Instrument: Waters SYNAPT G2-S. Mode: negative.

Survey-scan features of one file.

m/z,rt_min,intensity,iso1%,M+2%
251.098,12.05,1.6e2,-,-
725.459,12.05,1.5e2,-,-
204.948,12.05,1.4e2,-,-
411.151,12.05,1.3e2,-,-
165.029,12.13,2.1e2,-,-
806.350,12.13,2.1e2,-,-
295.155,12.13,2.1e2,-,-
200.970,12.13,1.9e2,-,-
533.355,12.13,1.9e2,-,-
327.250,12.13,1.8e2,-,-
489.257,12.13,1.7e2,-,-
201.119,12.13,1.6e2,-,-
409.133,12.13,1.4e2,-,-
280.967,12.13,1.3e2,-,-
772.427,12.13,1.3e2,-,-
227.169,12.13,1.3e2,-,-
323.183,12.18,2.8e2,-,-
658.360,12.18,2.5e2,-,-
380.157,12.18,2.2e2,-,-
251.167,12.18,2.0e2,-,-
378.908,12.18,1.7e2,-,-
571.315,12.18,1.6e2,-,-
384.924,12.18,1.6e2,-,-
225.117,12.18,1.4e2,-,-
655.393,12.18,1.4e2,-,-
214.149,12.18,1.3e2,-,-
197.032,12.18,1.2e2,-,-
387.275,12.23,2.5e2,-,-
429.136,12.23,1.7e2,-,-
453.376,12.23,1.6e2,-,-
199.031,12.23,1.6e2,-,-
153.983,12.23,1.4e2,-,-
479.354,12.23,1.4e2,-,-
338.201,12.28,1.6e2,-,-
208.031,12.28,1.5e2,-,-
357.150,12.33,2.6e2,-,-
164.903,12.33,2.3e2,-,-
351.214,12.33,2.2e2,-,-
134.057,12.33,2.2e2,-,-
171.110,12.33,2.1e2,-,-
423.144,12.33,1.8e2,-,-
737.503,12.33,1.8e2,-,-
350.119,12.33,1.6e2,-,-
183.012,12.38,2.0e2,-,-
455.124,12.38,1.8e2,-,-
298.953,12.38,1.6e2,-,-
966.596,12.43,3.0e2,-,-
323.119,12.43,2.3e2,-,-
299.146,12.43,1.8e2,-,-
209.102,12.43,1.5e2,-,-
251.019,12.43,1.4e2,-,-
612.281,12.49,2.3e2,-,-
267.197,12.49,1.8e2,-,-
144.992,12.54,1.9e2,-,-
145.061,12.54,1.9e2,-,-
395.248,12.54,1.9e2,-,-
244.986,12.54,1.6e2,-,-
311.220,12.54,1.5e2,-,-
199.104,12.54,1.4e2,-,-
166.934,12.61,2.1e2,-,-
474.266,12.61,1.5e2,-,-
354.139,12.66,2.7e2,-,-
258.054,12.66,1.9e2,-,-
471.311,12.66,1.9e2,-,-
600.497,12.66,1.8e2,-,-
485.251,12.66,1.6e2,-,-
161.902,12.66,1.5e2,-,-
173.038,12.66,1.5e2,-,-
251.131,12.66,1.4e2,-,-
429.270,12.66,1.3e2,-,-
295.184,12.72,2.5e2,-,-
401.111,12.72,1.8e2,-,-
86.999,12.72,1.8e2,-,-
279.125,12.72,1.7e2,-,-
237.153,12.72,1.4e2,-,-
641.590,12.72,1.3e2,-,-
487.282,12.77,2.8e2,-,-
670.148,12.77,2.1e2,-,-
158.902,12.77,1.8e2,-,-
146.995,12.77,1.6e2,-,-
1031.490,12.77,1.6e2,-,-
331.116,12.77,1.3e2,-,-
440.171,12.82,2.2e2,-,-
658.361,12.82,1.8e2,-,-
290.061,12.82,1.4e2,-,-
382.103,12.82,1.4e2,-,-
267.147,12.87,2.5e2,-,-
413.180,12.87,1.4e2,-,-
297.018,12.92,2.5e2,-,-
715.146,12.92,2.5e2,-,-
210.046,12.92,2.0e2,-,-
281.140,12.92,2.0e2,-,-
261.039,12.92,2.0e2,-,-
186.121,12.92,1.8e2,-,-
171.074,12.92,1.8e2,-,-
269.140,12.92,1.7e2,-,-
209.100,12.92,1.5e2,-,-
292.984,12.92,1.3e2,-,-
327.122,12.97,2.7e2,-,-
200.865,13.02,1.6e2,-,-
514.295,13.02,1.4e2,-,-
455.123,13.10,2.1e2,-,-
228.165,13.10,1.6e2,-,-
298.244,13.10,1.3e2,-,-
351.181,13.15,2.6e2,-,-
337.164,13.20,1.9e2,-,-
124.051,13.25,3.0e2,-,-
293.141,13.25,2.2e2,-,-
152.045,13.25,2.1e2,-,-
614.355,13.25,1.6e2,-,-
185.017,13.25,1.6e2,-,-
626.510,13.25,1.6e2,-,-
578.135,13.30,3.0e2,-,-
441.236,13.30,2.5e2,-,-
327.258,13.30,1.7e2,-,-
100.938,13.35,3.0e2,-,-
967.590,13.35,2.2e2,-,-
383.133,13.35,2.1e2,-,-
431.173,13.40,3.0e2,-,-
351.176,13.40,2.8e2,-,-
259.037,13.40,2.6e2,-,-
257.043,13.40,2.5e2,-,-
168.038,13.40,2.4e2,-,-
461.139,13.45,3.1e2,-,-
394.163,13.45,3.0e2,-,-
367.205,13.45,3.0e2,-,-
241.111,13.45,2.0e2,-,-
380.153,13.45,2.0e2,-,-
627.372,13.45,1.9e2,-,-
287.222,13.45,1.9e2,-,-
449.276,13.50,3.0e2,-,-
145.940,13.50,2.6e2,-,-
409.390,13.50,2.5e2,-,-
377.073,13.50,2.5e2,-,-
327.212,13.50,2.1e2,-,-
243.199,13.58,3.0e2,-,-
244.988,13.58,2.6e2,-,-
424.161,13.58,2.4e2,-,-
397.147,13.58,2.4e2,-,-
653.421,13.63,3.0e2,-,-
481.310,13.63,2.9e2,-,-
380.261,13.63,2.8e2,-,-
341.136,13.63,2.8e2,-,-
348.944,13.63,2.5e2,-,-
215.134,13.63,2.4e2,-,-
341.263,13.63,2.4e2,-,-
225.154,13.63,2.3e2,-,-
1017.572,13.68,3.0e2,-,-
962.564,13.68,2.9e2,-,-
623.535,13.68,2.9e2,-,-
323.216,13.68,2.9e2,-,-
391.240,13.68,2.8e2,-,-
323.160,13.68,2.6e2,-,-
160.984,13.68,2.4e2,-,-
529.435,13.68,2.3e2,-,-
433.317,13.68,2.2e2,-,-
267.234,13.68,2.1e2,-,-
151.049,13.73,3.1e2,-,-
697.443,13.73,3.0e2,-,-
641.335,13.73,3.0e2,-,-
735.486,13.73,2.9e2,-,-
738.508,13.73,2.9e2,-,-
290.089,13.73,2.8e2,-,-
339.248,13.73,2.8e2,-,-
239.070,13.73,2.7e2,-,-
269.249,13.73,2.6e2,-,-
517.328,13.73,2.4e2,-,-
519.139,13.73,2.4e2,-,-
209.099,13.73,2.3e2,-,-
310.146,13.73,2.2e2,-,-
660.356,13.78,3.0e2,-,-
365.143,13.78,3.0e2,-,-
641.423,13.78,3.0e2,-,-
817.446,13.78,2.9e2,-,-
493.348,13.78,2.8e2,-,-
685.383,13.78,2.8e2,-,-
569.267,13.78,2.7e2,-,-
156.990,13.78,2.6e2,-,-
481.276,13.78,2.6e2,-,-
725.463,13.78,2.6e2,-,-
294.134,13.78,2.5e2,-,-
355.240,13.78,2.4e2,-,-
399.172,13.78,2.2e2,-,-
327.157,13.78,2.2e2,-,-
495.288,13.78,2.0e2,-,-
614.358,13.83,3.1e2,-,-
475.152,13.83,3.0e2,-,-
322.209,13.83,3.0e2,-,-
683.488,13.83,2.8e2,-,-
401.109,13.83,2.8e2,-,-
603.428,13.83,2.7e2,-,-
586.329,13.83,2.6e2,-,-
777.476,13.83,2.6e2,-,-
441.236,13.83,2.6e2,-,-
197.998,13.83,2.4e2,-,-
655.396,13.83,2.3e2,-,-
604.435,13.83,2.2e2,-,-
751.450,13.83,2.2e2,-,-
690.535,13.88,3.0e2,-,-
237.082,13.88,2.9e2,-,-
718.546,13.88,2.9e2,-,-
297.167,13.88,2.8e2,-,-
429.136,13.88,2.7e2,-,-
144.933,13.88,2.7e2,-,-
201.044,13.88,2.2e2,-,-
1065.563,13.93,3.1e2,-,-
768.541,13.93,3.0e2,-,-
641.386,13.93,3.0e2,-,-
509.432,13.93,2.9e2,-,-
467.426,13.93,2.8e2,-,-
327.212,13.93,2.6e2,-,-
537.459,13.93,2.6e2,-,-
523.446,13.93,2.5e2,-,-
449.419,13.93,2.5e2,-,-
685.140,13.98,3.0e2,-,-
135.981,13.98,2.2e2,-,-
837.556,14.06,2.1e2,-,-
397.356,14.11,3.1e2,-,-
295.950,14.11,3.1e2,-,-
654.541,14.11,3.0e2,-,-
652.546,14.16,3.1e2,-,-
208.992,14.16,3.0e2,-,-
559.406,14.16,2.9e2,-,-
761.527,14.16,2.6e2,-,-
597.364,14.16,2.2e2,-,-
337.231,14.21,3.0e2,-,-
215.170,14.21,3.0e2,-,-
683.558,14.21,2.9e2,-,-
229.149,14.21,2.6e2,-,-
200.865,14.21,2.3e2,-,-
267.124,14.21,2.2e2,-,-
733.531,14.26,3.0e2,-,-
672.527,14.26,2.9e2,-,-
323.158,14.26,2.6e2,-,-
817.580,14.31,3.0e2,-,-
571.464,14.31,3.0e2,-,-
753.492,14.36,3.0e2,-,-
365.190,14.36,2.3e2,-,-
93.058,14.36,2.2e2,-,-
239.065,14.42,2.8e2,-,-
238.075,14.42,2.6e2,-,-
328.180,14.42,2.4e2,-,-
290.139,14.47,3.0e2,-,-
313.198,14.47,2.9e2,-,-
517.331,14.47,2.6e2,-,-
773.541,14.47,2.2e2,-,-
327.250,14.54,3.0e2,-,-
293.138,14.54,3.0e2,-,-
171.056,14.54,2.8e2,-,-
772.610,14.54,2.4e2,-,-
408.175,14.54,2.3e2,-,-
717.546,14.59,2.6e2,-,-
787.551,14.59,2.4e2,-,-
411.307,14.65,2.6e2,-,-
719.520,14.70,2.6e2,-,-
144.933,14.70,2.6e2,-,-
623.535,14.70,2.4e2,-,-
278.141,14.70,2.3e2,-,-
725.131,14.75,2.4e2,86,-
766.520,14.80,3.0e2,-,-
293.210,14.80,2.7e2,-,-
836.596,14.80,2.6e2,-,-
751.448,14.85,2.6e2,-,-
801.565,14.85,2.5e2,-,-
459.307,14.85,2.0e2,-,-
212.984,14.90,2.8e2,-,-
341.137,14.90,2.7e2,-,-
761.563,14.90,2.6e2,-,-
760.566,14.95,2.8e2,-,-
714.601,14.95,2.5e2,-,-
441.235,14.95,2.5e2,-,-
517.166,14.95,2.4e2,-,-
257.214,15.03,2.6e2,-,-
144.933,15.03,2.6e2,-,-
156.990,15.03,2.5e2,-,-
571.314,15.08,2.7e2,-,-
327.121,15.13,3.0e2,-,-
429.137,15.13,2.6e2,-,-
733.530,15.13,2.6e2,-,-
336.222,15.13,2.4e2,-,-
413.221,15.13,2.4e2,-,-
197.998,15.13,2.4e2,-,-
796.539,15.18,3.0e2,-,-
291.077,15.23,3.1e2,-,-
942.563,15.23,2.9e2,-,-
786.615,15.23,2.6e2,-,-
956.574,15.23,2.6e2,-,-
93.058,15.23,2.5e2,-,-
808.641,15.28,3.0e2,-,-
327.260,15.28,2.7e2,-,-
791.550,15.28,2.6e2,-,-
479.351,15.28,2.4e2,-,-
377.073,15.28,2.4e2,-,-
685.139,15.28,2.1e2,-,-
187.141,15.33,2.7e2,-,-
369.164,15.33,2.6e2,-,-
809.562,15.33,2.3e2,-,-
484.105,15.38,3.1e2,-,-
485.256,15.38,1.9e2,-,-
394.162,15.43,2.9e2,-,-
717.519,15.43,2.6e2,-,-
867.526,15.43,2.4e2,-,-
880.594,15.51,2.8e2,-,-
209.160,15.56,2.5e2,-,-
471.312,15.56,2.4e2,-,-
168.039,15.61,3.0e2,-,-
806.658,15.61,3.0e2,-,-
341.136,15.61,2.7e2,-,-
862.683,15.61,2.7e2,-,-
225.154,15.61,2.7e2,-,-
223.138,15.61,2.7e2,-,-
251.097,15.61,2.6e2,-,-
913.534,15.61,2.6e2,-,-
215.043,15.61,2.5e2,-,-
824.670,15.61,2.5e2,-,-
834.604,15.66,2.6e2,-,-
144.933,15.66,2.5e2,-,-
327.249,15.71,2.8e2,-,-
222.163,15.71,2.5e2,-,-
251.167,15.76,2.6e2,-,-
209.088,15.81,3.0e2,-,-
184.897,15.81,2.7e2,-,-
397.319,15.81,2.6e2,-,-
797.535,15.86,2.8e2,-,-
243.163,15.91,2.9e2,-,-
215.134,15.91,2.8e2,-,-
477.304,15.91,2.7e2,-,-
380.089,15.91,2.5e2,-,-
266.005,15.91,2.3e2,-,-
355.240,15.91,2.2e2,-,-
313.198,15.99,2.9e2,-,-
796.537,15.99,2.6e2,-,-
501.110,16.04,3.0e2,-,-
956.573,16.04,2.9e2,-,-
249.966,16.04,2.8e2,-,-
239.072,16.04,2.7e2,-,-
788.651,16.04,2.7e2,-,-
243.182,16.04,2.7e2,-,-
367.205,16.04,2.5e2,-,-
439.362,16.04,2.4e2,-,-
937.552,16.09,3.1e2,-,-
848.706,16.09,3.1e2,-,-
693.488,16.14,3.0e2,-,-
301.162,16.14,2.9e2,-,-
287.221,16.14,2.8e2,-,-
837.553,16.14,2.7e2,-,-
736.427,16.14,2.6e2,-,-
499.340,16.14,2.4e2,-,-
290.061,16.14,2.4e2,-,-
283.153,16.14,2.2e2,-,-
310.145,16.19,2.9e2,-,-
267.124,16.19,2.8e2,-,-
473.290,16.19,2.6e2,-,-
284.267,16.24,2.4e2,-,-
378.147,16.24,2.3e2,-,-
344.955,16.29,3.1e2,-,-
327.253,16.29,3.0e2,-,-
527.283,16.29,3.0e2,-,-
892.725,16.29,2.8e2,-,-
143.962,16.29,2.7e2,-,-
214.058,16.29,2.0e2,-,-
157.910,16.34,2.7e2,-,-
413.221,16.40,3.1e2,-,-
381.181,16.40,2.8e2,-,-
278.144,16.47,2.7e2,-,-
291.077,16.47,2.5e2,-,-
126.915,16.47,2.5e2,-,-
461.137,16.47,2.2e2,-,-
238.075,16.52,3.1e2,-,-
309.203,16.52,3.0e2,-,-
730.387,16.52,2.5e2,-,-
341.262,16.52,2.4e2,-,-
209.109,16.57,3.0e2,-,-
220.970,16.57,2.9e2,-,-
792.432,16.57,2.8e2,-,-
247.172,16.57,2.6e2,-,-
754.599,16.63,3.1e2,-,-
395.304,16.63,3.0e2,-,-
336.221,16.63,2.7e2,-,-
740.623,16.63,2.5e2,-,-
298.884,16.63,2.4e2,-,-
298.128,16.63,2.0e2,-,-
251.131,16.68,3.0e2,-,-
313.174,16.68,2.9e2,-,-
223.137,16.68,2.8e2,-,-
329.928,16.68,2.5e2,-,-
692.493,16.68,2.4e2,-,-
214.150,16.73,2.9e2,-,-
475.151,16.73,2.8e2,-,-
294.136,16.73,2.7e2,-,-
193.059,16.73,2.4e2,-,-
527.286,16.78,3.0e2,-,-
243.162,16.78,2.9e2,-,-
756.614,16.78,2.8e2,-,-
938.555,16.78,2.7e2,-,-
317.208,16.78,2.7e2,-,-
327.252,16.83,3.1e2,-,-
443.284,16.83,3.0e2,-,-
738.607,16.83,3.0e2,-,-
171.056,16.83,3.0e2,-,-
